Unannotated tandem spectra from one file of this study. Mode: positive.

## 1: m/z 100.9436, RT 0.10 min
* 72.937 100
* 55.935 24
* 44.051 17
* 55.055 4

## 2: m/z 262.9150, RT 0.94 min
* 40.962 100
* 80.947 99
* 83.167 36
* 82.945 5

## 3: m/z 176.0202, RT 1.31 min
* 86.994 100
* 134.018 82
* 71.068 56
* 70.066 36
* 117.056 18
* 159.042 18

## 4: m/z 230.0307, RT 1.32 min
* 162.049 100
* 103.012 82
* 114.997 27
* 169.987 25
* 103.043 4

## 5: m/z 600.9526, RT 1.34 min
* 396.983 100
* 135.004 63
* 236.038 63
* 164.936 59
* 169.194 57
* 425.049 50
* 323.012 50
* 206.039 46
* 112.895 46
* 291.936 45

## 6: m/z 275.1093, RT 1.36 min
* 162.050 100
* 80.947 58
* 140.067 26
* 156.033 15
* 160.033 10
* 83.020 7
* 258.062 6
* 180.902 5
* 159.012 5
* 136.045 3

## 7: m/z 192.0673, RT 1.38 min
* 62.983 100
* 114.054 73
* 80.948 34
* 56.966 32
* 135.003 29
* 174.029 23
* 128.036 22
* 175.044 21
* 134.019 15
* 131.004 7

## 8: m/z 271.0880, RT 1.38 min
* 80.949 100
* 214.005 62
* 195.076 25
* 160.031 20
* 180.894 14
* 119.992 13
* 140.064 11
* 140.048 9
* 136.002 8
* 87.976 7

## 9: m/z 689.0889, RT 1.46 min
* 689.087 100
* 353.035 53
* 315.079 15
* 396.999 12
* 337.059 6
* 331.050 2
* 570.036 1
* 354.031 1
* 527.161 1
* 599.084 1

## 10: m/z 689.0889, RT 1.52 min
* 689.089 100
* 353.033 44
* 396.994 22
* 396.958 10
* 315.081 9
* 338.065 8
* 397.999 6
* 397.128 5
* 354.031 4
* 375.028 3

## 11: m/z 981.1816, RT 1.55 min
* 689.087 100
* 690.086 14
* 315.077 12
* 331.055 3
* 981.168 2
* 353.029 2

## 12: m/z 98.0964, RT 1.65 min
* 70.061 100
* 42.031 36
* 55.050 31
* 68.045 18
* 43.037 9
* 83.070 9
* 44.046 8
* 56.045 6
* 56.010 6
* 69.067 5

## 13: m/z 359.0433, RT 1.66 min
* 269.043 100
* 204.019 23
* 255.027 21
* 301.032 20
* 199.984 19
* 134.014 10
* 257.040 10
* 225.999 9
* 315.050 8
* 131.997 6

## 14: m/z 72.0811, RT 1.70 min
* 57.048 100
* 55.045 61
* 42.026 41
* 56.040 38
* 53.030 6
* 44.042 4

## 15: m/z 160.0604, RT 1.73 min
* 56.039 100
* 55.044 78
* 86.048 70
* 60.071 48
* 42.025 41
* 74.049 33
* 60.034 31
* 101.047 30
* 83.037 21
* 45.025 18

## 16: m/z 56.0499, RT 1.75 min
* 56.040 100
* 55.967 19
* 56.065 4

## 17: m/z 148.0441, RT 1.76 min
* 92.045 100
* 58.984 92
* 120.040 74
* 44.040 40
* 91.041 39
* 84.998 34
* 56.039 23
* 74.011 20
* 84.033 20
* 119.035 18

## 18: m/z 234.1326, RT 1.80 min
* 216.107 100
* 84.069 79
* 72.070 70
* 86.084 26
* 85.017 21
* 98.084 18
* 114.076 17
* 55.043 16
* 160.045 15
* 55.007 12

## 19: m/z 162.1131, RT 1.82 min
* 103.026 100
* 60.071 85
* 102.079 65
* 85.017 60
* 43.009 53
* 57.023 39
* 58.055 10
* 44.040 9
* 88.010 7
* 56.039 7

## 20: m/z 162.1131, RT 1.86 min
* 60.070 100
* 43.009 83
* 103.026 78
* 85.016 69
* 102.078 32
* 57.024 17
* 58.984 16
* 56.040 12
* 59.027 10
* 88.027 7

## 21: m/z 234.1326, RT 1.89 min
* 216.107 100
* 84.069 39
* 72.069 30
* 85.017 27
* 127.026 20
* 55.044 20
* 173.963 18
* 168.085 17
* 86.083 17
* 61.018 16

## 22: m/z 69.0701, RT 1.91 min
* 41.030 100
* 41.004 15
* 51.012 9
* 40.993 8
* 53.028 3
* 42.024 3

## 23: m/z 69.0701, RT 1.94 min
* 41.030 100
* 42.025 16
* 53.003 5
* 53.027 3

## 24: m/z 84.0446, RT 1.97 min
* 56.039 100
* 41.030 30
* 42.025 22
* 67.044 17
* 69.047 17
* 55.043 13
* 68.039 10
* 54.024 6
* 57.060 6
* 43.032 4

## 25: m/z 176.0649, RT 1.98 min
* 131.055 100
* 59.039 59
* 68.039 55
* 120.044 43
* 74.013 40
* 46.020 34
* 130.020 33
* 79.041 32
* 52.011 31
* 72.069 26

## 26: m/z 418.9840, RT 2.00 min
* 250.942 100
* 228.958 63
* 234.968 11
* 212.985 9
* 251.942 8
* 248.142 7
* 293.929 6
* 290.097 4
* 265.043 4
* 207.941 4

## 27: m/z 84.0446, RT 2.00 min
* 56.040 100
* 41.030 23
* 55.044 18
* 42.025 15
* 68.038 10
* 67.044 6
* 54.024 4
* 43.033 3
* 82.054 3
* 57.023 3

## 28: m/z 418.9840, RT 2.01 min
* 250.941 100
* 228.958 62
* 212.982 7
* 169.976 7
* 208.015 6
* 283.107 6
* 359.015 6
* 376.959 4
* 197.056 4
* 229.958 4

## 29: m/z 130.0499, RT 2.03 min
* 84.034 100
* 84.070 74
* 56.041 36
* 41.031 25
* 58.056 6
* 43.047 5
* 88.077 4
* 69.021 4
* 68.038 3
* 57.060 3

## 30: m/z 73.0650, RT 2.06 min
* 55.046 100
* 57.050 97
* 43.011 86
* 45.026 79
* 43.047 30
* 57.026 24
* 53.030 16
* 58.032 16
* 58.049 16
* 44.042 11

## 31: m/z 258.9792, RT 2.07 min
* 154.957 100
* 112.947 52
* 84.955 13
* 87.089 11
* 86.085 10
* 241.087 9
* 126.962 8
* 130.034 7
* 104.094 6
* 219.029 6

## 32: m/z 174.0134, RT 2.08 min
* 129.092 100
* 58.057 81
* 86.086 31
* 87.035 28
* 128.094 26
* 84.071 25
* 83.943 21
* 128.079 20
* 44.040 19
* 43.011 18

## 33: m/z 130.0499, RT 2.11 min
* 84.034 100
* 56.041 77
* 84.071 60
* 41.031 35
* 130.054 22
* 43.047 14
* 57.062 10
* 67.043 9
* 94.055 7
* 55.046 7

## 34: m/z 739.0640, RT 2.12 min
* 739.055 100
* 402.995 75
* 571.024 32
* 389.961 21
* 315.062 9
* 571.972 8
* 390.958 7
* 500.164 7
* 575.500 7
* 416.039 6

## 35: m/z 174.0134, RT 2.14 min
* 129.090 100
* 86.086 58
* 70.055 29
* 72.070 23
* 58.056 21
* 84.071 15
* 87.033 14
* 43.010 12
* 57.061 11
* 56.040 8

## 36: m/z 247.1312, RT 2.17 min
* 72.071 100
* 84.034 73
* 85.018 46
* 118.075 36
* 184.082 28
* 88.028 25
* 130.038 25
* 132.052 23
* 86.049 19
* 188.060 17

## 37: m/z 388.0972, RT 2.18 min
* 226.031 100
* 298.051 16
* 184.965 12
* 176.052 9
* 268.042 6
* 280.041 5
* 177.054 5
* 44.042 4
* 238.032 3
* 227.033 3

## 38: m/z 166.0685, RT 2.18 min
* 149.033 100
* 124.038 75
* 96.041 32
* 120.041 25
* 92.047 17
* 95.038 13
* 78.031 12
* 94.054 9
* 77.029 9
* 107.012 8

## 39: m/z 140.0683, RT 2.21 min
* 96.067 100
* 56.956 73
* 84.071 52
* 55.047 49
* 52.992 48
* 69.060 28
* 44.042 27
* 81.058 26
* 41.031 25
* 67.970 16

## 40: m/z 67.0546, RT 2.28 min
* 41.030 100
* 65.028 52
* 40.009 29
* 41.018 23
* 41.055 2

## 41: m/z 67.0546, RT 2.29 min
* 41.031 100
* 65.028 28
* 40.010 4

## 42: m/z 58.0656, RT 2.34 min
* 43.034 100
* 41.031 66
* 42.025 23
* 56.040 16
* 43.246 3
* 41.173 2

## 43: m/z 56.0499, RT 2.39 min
* 41.019 100

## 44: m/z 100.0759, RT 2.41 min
* 55.047 100
* 68.042 87
* 70.021 67
* 58.022 60
* 58.058 56
* 82.057 50
* 44.007 43
* 44.043 43
* 83.079 38
* 72.074 37

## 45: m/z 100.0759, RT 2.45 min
* 55.050 100
* 44.046 77
* 58.989 41
* 57.029 39
* 41.035 39
* 83.067 36
* 53.034 25
* 71.947 22
* 58.023 21
* 68.044 21

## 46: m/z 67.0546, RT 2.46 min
* 41.035 100
* 65.034 9

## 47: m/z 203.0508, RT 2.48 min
* 98.980 100
* 112.105 87
* 71.062 60
* 56.961 55
* 102.084 51
* 100.015 49
* 58.990 48
* 103.088 48
* 70.058 46
* 72.060 45

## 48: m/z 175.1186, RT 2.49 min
* 70.060 100
* 60.050 22
* 72.075 18
* 116.064 13
* 60.040 10
* 87.038 10
* 82.059 9
* 71.054 8
* 98.089 8
* 45.030 6

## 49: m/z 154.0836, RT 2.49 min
* 55.048 100
* 86.091 99
* 136.066 89
* 72.953 68
* 40.984 65
* 137.050 58
* 70.061 53
* 93.048 51
* 93.894 50
* 56.043 46

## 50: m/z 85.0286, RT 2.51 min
* 44.047 100
* 41.035 87
* 57.029 81
* 40.967 65
* 57.054 46
* 44.995 38
* 43.050 34
* 67.051 19
* 61.970 18
* 56.046 17

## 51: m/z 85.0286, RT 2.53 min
* 40.967 100
* 41.035 77
* 44.046 75
* 57.029 65
* 56.046 56
* 43.050 56
* 44.994 50
* 42.030 23
* 57.052 18
* 58.061 15

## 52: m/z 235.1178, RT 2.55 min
* 110.069 100
* 235.115 71
* 56.048 23
* 70.063 21
* 162.097 14
* 207.122 12
* 102.053 12
* 82.051 11
* 87.975 9
* 166.060 6

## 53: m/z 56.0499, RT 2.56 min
* 41.025 100
* 56.047 39

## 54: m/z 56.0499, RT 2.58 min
* 56.050 100
* 41.026 7

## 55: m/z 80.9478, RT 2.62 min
* 62.962 100
* 53.038 19

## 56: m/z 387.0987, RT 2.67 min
* 176.065 100
* 226.044 86
* 298.061 11
* 177.065 8
* 150.982 7
* 176.026 6
* 268.052 4
* 328.004 4
* 135.007 4
* 40.962 3

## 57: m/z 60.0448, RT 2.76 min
* 44.050 100
* 45.058 18
* 44.014 10
* 42.034 6
* 43.042 5
* 42.173 3
* 60.045 3

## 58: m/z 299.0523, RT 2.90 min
* 161.018 100
* 225.081 17
* 209.075 16
* 116.072 16
* 214.161 14
* 250.984 13
* 216.976 12
* 155.000 12
* 61.040 12
* 185.993 11

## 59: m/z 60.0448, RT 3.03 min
* 44.050 100
* 45.058 51
* 42.034 13
* 43.019 13

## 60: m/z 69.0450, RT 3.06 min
* 42.035 100
* 69.044 61
* 41.038 16
* 54.034 13
* 46.182 8
* 42.125 3
* 41.252 3

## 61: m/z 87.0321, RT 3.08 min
* 58.995 100
* 58.029 21
* 44.051 14
* 57.987 14
* 42.043 7
* 57.058 4
* 56.049 4
* 41.038 4
* 40.027 3
* 43.053 2

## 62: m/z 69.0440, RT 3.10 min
* 69.045 100
* 42.035 67
* 41.039 56
* 43.042 13
* 41.005 12
* 40.987 7
* 53.039 4
* 42.308 3

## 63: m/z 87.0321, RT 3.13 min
* 58.995 100
* 57.987 27
* 58.029 13
* 42.043 8
* 43.055 4
* 42.011 3
* 57.057 3
* 41.039 2
* 44.050 2
* 45.053 2

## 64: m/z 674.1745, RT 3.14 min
* 381.024 100
* 674.166 33
* 322.186 11
* 526.131 9
* 192.036 8
* 357.974 8
* 512.122 7
* 316.137 7
* 574.944 6
* 367.010 5

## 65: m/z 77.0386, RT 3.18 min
* 51.024 100
* 58.996 24
* 59.998 23
* 59.358 13
* 61.042 8
* 44.040 7
* 51.620 3
* 41.958 3
* 59.282 2

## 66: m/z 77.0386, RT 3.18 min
* 59.999 100
* 51.023 50
* 42.033 20
* 44.978 11
* 58.994 6
* 59.430 5
* 60.259 5
* 44.045 3

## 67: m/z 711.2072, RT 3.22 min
* 549.153 100
* 495.165 86
* 550.076 61
* 423.136 61
* 338.118 61
* 328.029 58
* 418.975 49
* 711.199 48
* 382.035 45
* 221.990 41

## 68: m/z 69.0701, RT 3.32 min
* 41.038 100
* 42.034 35
* 41.062 2

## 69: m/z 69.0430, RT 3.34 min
* 69.045 100
* 41.039 70
* 42.034 57
* 54.034 14
* 43.042 8
* 40.987 2

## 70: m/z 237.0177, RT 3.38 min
* 84.960 100
* 146.060 22
* 191.012 17
* 40.971 9
* 116.068 8
* 154.010 7
* 84.082 6
* 174.052 6
* 74.026 5
* 113.993 5

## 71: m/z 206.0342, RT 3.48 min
* 132.041 100
* 147.103 24
* 62.981 21
* 162.053 14
* 188.031 11
* 146.097 10
* 191.092 9
* 95.025 8
* 148.964 7
* 121.054 5

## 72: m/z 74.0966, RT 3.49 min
* 74.095 100
* 56.048 69
* 46.995 57
* 44.050 44
* 45.983 41
* 44.980 32
* 47.995 13
* 41.026 5
* 56.082 3
* 46.004 3

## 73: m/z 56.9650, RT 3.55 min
* 56.965 100
* 42.034 22
* 54.043 4
* 43.020 2
* 41.027 2
* 52.461 1
* 42.321 1

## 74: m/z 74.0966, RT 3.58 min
* 46.016 100
* 45.983 84
* 56.050 84
* 46.028 64
* 74.097 60
* 57.935 57
* 45.033 38
* 46.064 35
* 57.031 24
* 46.177 13

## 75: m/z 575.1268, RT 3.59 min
* 307.043 100
* 338.118 19
* 234.024 11
* 174.998 10
* 249.049 9
* 466.252 7
* 488.960 7
* 175.043 7
* 308.047 7
* 392.974 6

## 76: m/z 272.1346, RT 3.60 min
* 212.100 100
* 70.066 74
* 212.138 60
* 69.046 43
* 71.022 38
* 169.095 37
* 197.015 31
* 88.045 31
* 84.079 30
* 140.145 29

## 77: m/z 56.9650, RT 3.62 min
* 56.966 100
* 42.034 17
* 42.281 1

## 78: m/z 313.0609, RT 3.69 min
* 181.009 100
* 83.061 13
* 132.068 12
* 295.067 11
* 168.027 9
* 136.071 8
* 199.107 8
* 251.073 7
* 148.923 7
* 190.013 7

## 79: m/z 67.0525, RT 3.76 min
* 40.019 100
* 67.054 55
* 41.039 42
* 65.040 20
* 51.026 10

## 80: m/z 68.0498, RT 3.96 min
* 68.051 100
* 41.039 73
* 49.989 37
* 40.018 22
* 51.943 18
* 41.062 3

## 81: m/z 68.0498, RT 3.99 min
* 68.051 100
* 40.019 31
* 40.025 24
* 41.039 19
* 51.941 3

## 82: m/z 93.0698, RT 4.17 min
* 77.027 100
* 51.013 40
* 91.041 24
* 65.028 7
* 78.034 5
* 66.035 3

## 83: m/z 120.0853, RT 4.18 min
* 103.042 100
* 77.027 61
* 91.042 23
* 93.057 9
* 42.025 3
* 102.033 3
* 51.013 2

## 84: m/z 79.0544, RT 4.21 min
* 77.027 100
* 51.013 55
* 53.028 8

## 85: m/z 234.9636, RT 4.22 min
* 56.039 100
* 132.049 49
* 102.039 42
* 154.992 34
* 74.048 32
* 191.027 31
* 120.068 28
* 174.088 24
* 113.957 23
* 51.930 22

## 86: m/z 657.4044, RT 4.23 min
* 331.029 100
* 443.261 63
* 204.027 45
* 213.109 37
* 70.052 37
* 188.049 36
* 492.918 35
* 491.816 34
* 244.129 33
* 551.774 31

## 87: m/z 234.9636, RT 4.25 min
* 102.043 100
* 56.039 51
* 68.970 37
* 44.040 28
* 82.052 27
* 110.072 27
* 189.067 25
* 160.045 24
* 74.048 22
* 92.046 21

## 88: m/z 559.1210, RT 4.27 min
* 372.051 100
* 314.055 49
* 394.008 28
* 312.039 22
* 210.036 21
* 204.018 12
* 188.051 8
* 217.056 6
* 373.051 5
* 196.019 5

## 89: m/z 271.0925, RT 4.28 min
* 139.034 100
* 122.010 72
* 70.053 58
* 55.007 35
* 121.027 22
* 71.048 19
* 125.059 18
* 84.069 17
* 85.070 17
* 114.932 16

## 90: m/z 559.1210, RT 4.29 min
* 372.049 100
* 394.011 62
* 210.035 47
* 314.053 30
* 312.036 16
* 188.052 13
* 204.017 10
* 383.080 8
* 373.052 8
* 313.032 8

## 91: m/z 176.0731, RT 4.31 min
* 72.999 100
* 58.054 54
* 130.054 39
* 91.040 31
* 131.023 31
* 74.048 30
* 84.068 29
* 120.068 25
* 70.053 23
* 158.039 23

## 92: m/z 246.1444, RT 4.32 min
* 72.069 100
* 141.089 63
* 84.033 53
* 87.043 47
* 86.083 45
* 85.028 38
* 110.010 27
* 166.069 23
* 113.093 23
* 200.121 21

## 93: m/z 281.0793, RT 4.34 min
* 120.067 100
* 60.069 34
* 67.040 28
* 57.021 24
* 116.053 24
* 85.089 22
* 172.047 19
* 62.997 16
* 104.038 14
* 86.085 13

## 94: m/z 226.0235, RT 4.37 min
* 179.034 100
* 110.058 69
* 136.062 62
* 98.045 49
* 84.067 47
* 181.153 47
* 111.027 46
* 150.972 46
* 170.099 26
* 58.054 21

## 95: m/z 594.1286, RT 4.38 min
* 210.034 100
* 211.035 10
* 429.032 6
* 466.210 6
* 255.021 6
* 407.046 6
* 413.702 5
* 360.999 5
* 350.062 5
* 474.126 4

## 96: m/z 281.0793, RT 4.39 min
* 120.067 100
* 70.054 30
* 106.036 22
* 105.096 20
* 104.091 17
* 217.106 14
* 84.032 12
* 131.039 12
* 147.060 12
* 131.996 11

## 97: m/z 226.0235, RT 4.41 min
* 70.051 100
* 56.954 84
* 105.020 72
* 172.078 63
* 183.170 51
* 190.065 49
* 110.058 41
* 129.033 41
* 84.033 32
* 73.048 28

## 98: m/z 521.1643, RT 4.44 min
* 166.071 100
* 120.067 20
* 356.116 17
* 167.075 10
* 423.205 7
* 355.113 5
* 376.695 4
* 275.983 4
* 338.102 3
* 421.187 3

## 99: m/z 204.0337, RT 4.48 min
* 67.969 100
* 85.016 50
* 84.068 30
* 158.012 17
* 120.067 15
* 129.041 9
* 130.049 9
* 186.003 7
* 124.063 6
* 176.020 5

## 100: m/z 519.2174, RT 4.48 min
* 354.118 100
* 353.120 34
* 355.115 32
* 319.085 13
* 354.017 12
* 166.074 10
* 262.067 9
* 240.008 9
* 502.477 9
* 190.037 9

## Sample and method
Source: Homo sapiens
Instrument: 6545 Q-TOF LC/MS
Study: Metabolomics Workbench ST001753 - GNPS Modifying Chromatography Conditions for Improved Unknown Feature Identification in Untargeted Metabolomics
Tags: GNPS
